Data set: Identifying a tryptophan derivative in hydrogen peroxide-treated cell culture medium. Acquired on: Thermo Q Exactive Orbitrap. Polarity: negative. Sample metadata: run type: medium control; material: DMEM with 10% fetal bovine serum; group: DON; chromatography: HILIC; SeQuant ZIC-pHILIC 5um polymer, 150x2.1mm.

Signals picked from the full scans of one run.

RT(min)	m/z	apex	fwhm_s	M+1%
24.62	638.1615	1.4e5	21	-
24.62	692.7831	1.3e5	46	-
24.62	695.3096	1.3e5	27	-
24.62	268.8445	1.3e5	29	-
24.62	406.8708	1.3e5	42	-
24.62	353.5434	1.3e5	52	-
24.62	602.3078	9.8e4	28	-
24.62	395.8798	7.7e4	36	-
24.66	710.1213	2.4e5	18	-
24.66	682.1258	2.2e5	35	-
24.66	820.7831	2.1e5	25	-
24.66	367.7536	1.8e5	40	-
24.66	829.7984	1.7e5	23	-
24.66	845.2251	1.7e5	28	-
24.66	719.0969	1.7e5	12	-
24.66	760.0961	1.6e5	19	-
24.66	369.3858	1.5e5	31	-
24.66	179.9858	1.4e5	25	-
24.66	695.4631	1.4e5	33	-
24.66	667.4716	1.3e5	19	-
24.66	494.3713	1.2e5	45	-
24.66	767.7997	1.2e5	27	-
24.66	706.3014	1.2e5	14	-
24.66	905.0454	1.1e5	16	-
24.66	362.8915	1.1e5	35	-
24.66	187.9546	1.1e5	21	-
24.66	409.8674	1.1e5	25	-
24.66	226.2645	1.1e5	16	-
24.66	644.3002	1.0e5	14	-
24.66	100.5629	9.4e4	42	-
24.66	272.8399	7.6e4	19	-
24.69	348.0052	2.3e5	14	-
24.69	547.8537	1.6e5	31	-
24.69	303.9089	1.5e5	33	-
24.69	764.7930	1.5e5	20	-
24.69	717.4470	1.4e5	32	-
24.69	358.9085	1.4e5	35	-
24.69	71.5412	1.3e5	21	-
24.69	115.4423	1.2e5	37	-
24.69	838.3947	1.1e5	29	-
